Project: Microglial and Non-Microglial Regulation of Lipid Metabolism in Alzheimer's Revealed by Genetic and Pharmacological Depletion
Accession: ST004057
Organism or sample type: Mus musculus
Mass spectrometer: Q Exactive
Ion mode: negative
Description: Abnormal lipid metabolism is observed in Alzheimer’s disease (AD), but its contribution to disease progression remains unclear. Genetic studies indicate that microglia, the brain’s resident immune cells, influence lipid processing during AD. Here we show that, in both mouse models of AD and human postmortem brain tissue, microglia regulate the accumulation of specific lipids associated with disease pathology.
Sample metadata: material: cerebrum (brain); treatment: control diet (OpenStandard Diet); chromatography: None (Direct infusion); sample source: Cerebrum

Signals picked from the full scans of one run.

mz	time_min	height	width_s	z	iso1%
735.441	2.32	1.5e4	5	-	-
890.635	2.37	7.0e4	4	1	63
806.494	2.37	6.7e4	7	1	62
878.600	2.37	6.7e4	4	-	-
739.379	2.37	6.5e4	4	-	-
837.534	2.37	6.5e4	4	-	-
719.467	2.37	6.2e4	4	-	-
658.379	2.37	6.0e4	2	-	-
710.372	2.37	5.2e4	4	-	-
849.544	2.37	5.2e4	4	1	23
700.937	2.37	5.1e4	4	-	-
726.541	2.37	4.9e4	4	-	-
592.404	2.37	4.6e4	4	-	-
629.372	2.37	4.6e4	4	-	-
679.357	2.37	4.5e4	7	1	52
832.546	2.37	4.5e4	4	-	-
681.441	2.37	4.2e4	4	-	-
862.605	2.37	3.9e4	4	-	-
784.546	2.37	3.8e4	4	-	-
763.507	2.37	3.6e4	4	-	-
773.530	2.37	3.5e4	4	-	-
723.494	2.37	3.5e4	4	-	-
764.521	2.37	3.3e4	4	-	-
827.454	2.37	3.3e4	7	-	-
804.514	2.37	3.3e4	4	-	-
699.493	2.37	3.2e4	4	-	-
905.618	2.37	3.2e4	4	-	-
772.525	2.37	3.0e4	7	-	-
664.346	2.37	2.9e4	7	-	-
796.540	2.37	2.9e4	4	-	-
633.323	2.37	2.9e4	4	-	-
741.378	2.37	2.8e4	7	-	-
688.480	2.37	2.7e4	4	-	-
957.785	2.37	2.7e4	4	-	-
700.525	2.37	2.6e4	7	-	-
720.857	2.37	2.6e4	4	-	-
948.858	2.37	2.6e4	7	-	-
588.301	2.37	2.5e4	4	-	-
860.589	2.37	2.5e4	4	-	-
821.542	2.37	2.4e4	2	-	-
593.234	2.37	2.3e4	3	-	-
742.536	2.37	2.2e4	4	-	-
765.565	2.37	2.0e4	10	-	-
585.325	2.37	2.0e4	2	-	-
770.526	2.37	2.0e4	5	-	-
834.567	2.37	1.9e4	21	-	-
892.615	2.37	1.9e4	8	-	-
796.444	2.37	1.6e4	6	-	-
841.498	2.37	1.6e4	7	-	-
836.575	2.37	1.3e4	5	-	-
694.356	2.37	9.4e3	5	-	-
790.549	2.38	6.8e4	4	-	-
659.547	2.38	6.7e4	4	-	-
865.499	2.38	6.1e4	7	-	-
863.562	2.38	4.8e4	4	-	-
820.510	2.38	4.6e4	4	-	-
780.516	2.38	4.3e4	7	-	-
749.492	2.38	3.9e4	3	-	-
825.545	2.38	3.8e4	4	-	-
761.993	2.38	3.6e4	18	-	-
738.500	2.38	3.5e4	4	2	105
722.450	2.38	3.0e4	3	-	-
776.557	2.38	3.0e4	4	-	-
748.483	2.38	3.0e4	4	-	-
769.500	2.38	2.9e4	4	-	-
728.557	2.38	2.9e4	3	1	38
603.249	2.38	2.4e4	7	-	-
772.985	2.38	2.4e4	4	-	-
653.461	2.38	2.3e4	8	-	-
760.483	2.38	2.2e4	3	-	-
798.534	2.38	2.2e4	7	-	-
609.451	2.38	2.2e4	4	-	-
772.395	2.38	2.2e4	7	-	-
834.947	2.38	2.1e4	4	-	-
802.557	2.38	2.1e4	4	-	-
964.864	2.38	2.0e4	5	-	-
918.945	2.38	1.9e4	12	-	-
954.838	2.38	1.8e4	2	-	-
823.578	2.38	1.7e4	6	-	-
836.941	2.38	1.6e4	12	-	-
723.261	2.38	1.5e4	8	-	-
702.962	2.38	1.5e4	4	-	-
567.443	2.38	1.5e4	3	-	-
770.431	2.38	1.4e4	7	-	-
659.446	2.38	1.4e4	7	-	-
758.386	2.38	1.4e4	2	-	-
726.499	2.40	2.0e4	6	-	-
638.293	2.40	1.6e4	8	-	-
651.443	2.40	1.4e4	6	-	-
603.270	2.40	1.1e4	5	-	-
737.995	2.41	3.9e4	7	-	-
618.446	2.41	2.8e4	6	-	-
724.985	2.41	2.8e4	13	-	-
718.440	2.41	2.1e4	5	-	-
807.547	2.41	1.8e4	5	-	-
595.913	2.41	1.7e4	5	-	-
574.955	2.41	1.6e4	14	-	-
778.557	2.43	3.5e4	3	1	51
724.483	2.43	3.3e4	8	-	-
670.459	2.43	3.1e4	4	-	-
